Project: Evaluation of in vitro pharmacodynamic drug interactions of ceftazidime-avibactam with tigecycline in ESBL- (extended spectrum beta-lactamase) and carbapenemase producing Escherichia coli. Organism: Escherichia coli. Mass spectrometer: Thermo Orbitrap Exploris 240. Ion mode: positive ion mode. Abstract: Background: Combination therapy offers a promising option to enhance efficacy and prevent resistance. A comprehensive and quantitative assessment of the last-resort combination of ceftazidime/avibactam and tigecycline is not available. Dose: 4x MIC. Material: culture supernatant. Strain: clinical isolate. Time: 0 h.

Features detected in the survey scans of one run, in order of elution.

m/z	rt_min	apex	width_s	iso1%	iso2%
256.097	5.30	1.1e6	10	19	-
217.147	5.30	9.4e5	9	-	-
562.290	5.30	6.3e5	10	35	-
382.245	5.32	3.8e6	19	19	-
213.123	5.32	3.0e6	22	15	27
144.102	5.32	2.1e6	15	-	-
227.139	5.32	1.9e6	25	16	-
637.358	5.32	1.4e6	8	35	-
588.359	5.32	6.6e5	17	-	-
458.206	5.32	6.1e5	13	-	-
171.149	5.33	1.2e6	13	-	-
625.391	5.33	9.4e5	13	-	-
218.152	5.33	8.8e5	9	-	-
664.401	5.33	7.2e5	18	-	-
356.218	5.33	6.6e5	19	28	-
199.144	5.35	6.9e5	9	-	-
217.158	5.36	2.7e6	3	-	-
115.086	5.36	2.3e6	11	-	-
424.207	5.36	1.4e6	9	34	-
217.163	5.36	1.0e6	6	-	-
293.113	5.36	9.5e5	8	-	-
412.184	5.36	9.0e5	12	-	-
199.108	5.36	6.2e5	12	-	-
601.391	5.38	1.6e6	9	33	-
285.217	5.38	7.2e5	19	-	-
69.070	5.39	6.3e6	15	-	-
70.065	5.39	4.8e6	7	6	-
375.232	5.39	2.2e6	12	-	-
610.307	5.39	8.9e5	7	-	-
92.110	5.41	4.1e6	11	-	-
638.423	5.41	2.6e6	10	33	-
257.160	5.41	1.6e6	7	-	-
300.191	5.41	1.6e6	13	18	-
197.128	5.41	1.4e6	22	-	-
229.167	5.41	1.0e6	10	24	-
86.085	5.41	6.8e5	10	-	-
211.144	5.42	5.1e6	10	16	-
173.128	5.42	3.4e6	10	13	-
178.086	5.42	3.2e6	14	11	-
429.270	5.42	2.5e6	24	-	-
691.422	5.42	1.5e6	10	24	-
577.337	5.42	1.5e6	7	35	-
618.323	5.42	9.4e5	7	-	-
603.370	5.42	7.0e5	9	36	-
60.596	5.42	6.2e5	6	-	-
559.381	5.42	6.1e5	6	-	-
182.092	5.44	1.9e6	9	-	-
587.376	5.44	7.5e5	14	-	-
114.091	5.44	6.8e5	9	-	-
479.297	5.45	7.1e6	15	28	-
657.378	5.45	6.0e6	7	27	-
546.349	5.45	4.2e6	12	35	-
673.352	5.45	3.3e6	7	35	15
629.386	5.45	2.5e6	7	31	-
421.160	5.45	1.8e6	9	31	-
319.199	5.45	1.4e6	9	-	-
350.147	5.45	1.1e6	8	-	-
226.147	5.45	7.0e5	14	-	-
642.417	5.45	6.5e5	7	-	-
92.110	5.47	4.6e6	6	-	-
209.103	5.47	3.2e6	24	13	-
453.210	5.47	2.6e6	9	22	-
566.321	5.47	1.9e6	8	29	-
634.343	5.47	1.4e6	12	29	-
667.368	5.47	1.4e6	6	27	-
366.213	5.47	7.2e5	8	-	-
297.155	5.47	6.6e5	9	-	-
164.070	5.49	4.9e6	12	12	-
116.082	5.49	3.6e6	7	8	-
156.042	5.49	1.9e6	7	-	-
384.158	5.49	1.8e6	8	23	-
677.407	5.49	1.5e6	9	45	-
132.122	5.49	9.7e5	9	-	-
457.263	5.49	8.6e5	6	-	-
430.274	5.49	7.4e5	11	-	-
537.339	5.49	6.8e5	7	-	-
552.254	5.49	6.0e5	7	-	-
132.105	5.50	2.5e6	10	-	-
437.237	5.50	1.1e6	14	26	-
132.106	5.50	1.0e6	11	-	-
221.092	5.50	8.8e5	7	-	-
228.418	5.50	6.5e5	15	-	-
69.070	5.52	7.0e6	10	-	-
233.161	5.52	4.4e6	7	-	-
612.359	5.52	1.3e6	13	37	-
228.162	5.52	6.3e5	17	-	-
84.081	5.53	8.4e5	22	-	-
574.344	5.53	7.8e5	10	-	-
640.402	5.53	7.5e5	11	46	-
330.202	5.53	7.3e5	8	-	-
394.197	5.55	1.9e6	7	20	-
227.152	5.55	1.4e6	14	-	-
343.234	5.55	1.2e6	12	22	-
585.360	5.55	6.6e5	10	31	-
575.321	5.56	1.5e6	11	34	-
209.128	5.58	5.1e6	14	14	-
511.250	5.58	1.8e6	8	21	-
490.185	5.58	1.5e6	7	23	-
159.076	5.58	1.3e6	7	-	-
669.360	5.58	8.9e5	6	42	-
467.261	5.58	8.3e5	8	-	-
603.349	5.58	6.1e5	12	33	-
373.160	5.59	2.4e6	16	-	-
212.139	5.59	1.8e6	10	16	-
118.083	5.59	1.1e6	10	-	-
322.176	5.59	9.8e5	7	20	-
588.302	5.59	8.3e5	11	43	-
444.212	5.61	5.7e6	7	32	5
274.187	5.61	6.8e5	7	-	-
90.055	5.62	4.5e6	21	-	-
182.081	5.62	9.5e5	9	-	-
296.162	5.62	6.1e5	8	-	-
589.322	5.64	1.0e6	6	40	-
74.060	5.64	9.2e5	8	-	-
521.260	5.64	8.5e5	7	32	-
644.331	5.64	8.2e5	7	52	-
596.339	5.66	2.0e6	12	35	-
118.083	5.66	1.4e6	6	-	-
344.193	5.66	1.0e6	7	-	-
118.103	5.66	6.6e5	15	-	-
118.084	5.67	2.0e6	7	-	-
408.213	5.67	7.9e5	8	24	-
237.087	5.67	6.8e5	7	-	-
118.069	5.70	7.8e5	10	-	-
90.055	5.72	3.9e6	22	-	-
452.250	5.72	3.6e6	7	23	-
378.202	5.72	3.2e6	30	23	-
227.102	5.73	5.1e6	13	14	-
358.161	5.73	1.3e6	9	15	-
255.158	5.73	1.1e6	10	-	-
488.319	5.75	1.9e6	9	29	-
454.266	5.75	1.0e6	9	-	-
70.064	5.79	4.5e6	7	-	-
314.218	5.79	4.4e6	9	20	-
119.083	5.79	8.4e5	14	-	-
577.297	5.81	1.2e6	10	43	-
237.123	5.82	6.3e6	11	13	-
546.349	5.82	4.2e6	16	27	-
431.297	5.82	2.2e6	10	-	-
215.128	5.82	1.6e6	7	-	-
329.149	5.82	1.4e6	11	-	-
118.089	5.82	1.2e6	8	-	-
215.155	5.82	9.2e5	9	-	-
320.163	5.82	8.8e5	6	-	-
441.234	5.84	2.2e6	16	32	-
329.134	5.84	2.0e6	14	16	-
370.173	5.84	5.9e5	19	-	-
216.136	5.86	7.4e6	9	11	-
169.133	5.86	1.8e6	7	-	-
356.158	5.86	1.6e6	7	-	-
592.333	5.86	9.4e5	10	41	-
543.266	5.86	8.1e5	7	32	-
253.094	5.86	6.2e5	6	-	-
343.197	5.87	1.3e6	6	-	-
447.223	5.87	1.3e6	7	24	-
340.184	5.87	7.2e5	10	-	-
106.050	5.87	6.1e5	4	-	-
141.066	5.89	3.0e6	6	-	-
588.359	5.89	1.6e6	7	37	-
182.081	5.89	1.5e6	11	-	-
74.060	5.89	8.2e5	9	-	-
603.370	5.89	6.9e5	8	-	-
403.255	5.89	6.8e5	9	-	-
374.228	5.90	4.3e6	7	23	-
574.344	5.90	1.8e6	9	-	-
502.323	5.90	1.5e6	7	-	-
500.307	5.92	2.7e6	7	31	-
288.191	5.92	2.0e6	6	14	-
500.223	5.92	1.6e6	6	26	-
151.061	5.92	1.6e6	4	-	-
611.375	5.92	1.2e6	11	33	-
136.076	5.92	1.1e6	5	-	-
352.186	5.92	9.1e5	8	24	-
302.150	5.93	1.9e6	6	16	-
566.317	5.93	1.6e6	6	30	-
559.344	5.93	7.7e5	6	-	-
435.200	5.93	6.4e5	8	-	-
561.291	5.93	6.1e5	5	-	-
488.308	5.95	3.5e6	6	27	-
495.281	5.95	3.0e6	6	23	-
144.102	5.95	1.2e6	10	-	-
497.260	5.95	1.0e6	6	31	-
273.156	5.95	7.7e5	18	-	-
617.386	5.95	6.9e5	8	47	-
312.132	5.95	6.4e5	6	-	-
274.176	5.96	3.6e6	6	10	-
397.244	5.96	2.4e6	15	25	-
76.076	5.96	1.5e6	10	-	-
630.316	5.96	1.2e6	6	34	-
217.097	5.96	7.6e5	6	-	-
213.160	5.96	6.3e5	11	-	-
357.213	5.98	4.2e6	8	-	-
156.072	5.98	3.7e6	5	-	-
344.145	5.98	9.2e5	8	-	-
131.118	6.00	1.8e6	11	-	-
578.321	6.01	2.9e6	7	24	-
248.108	6.01	1.4e6	6	-	-
603.316	6.01	9.5e5	5	-	-
355.161	6.01	8.9e5	8	-	-
706.379	6.01	7.4e5	6	24	-
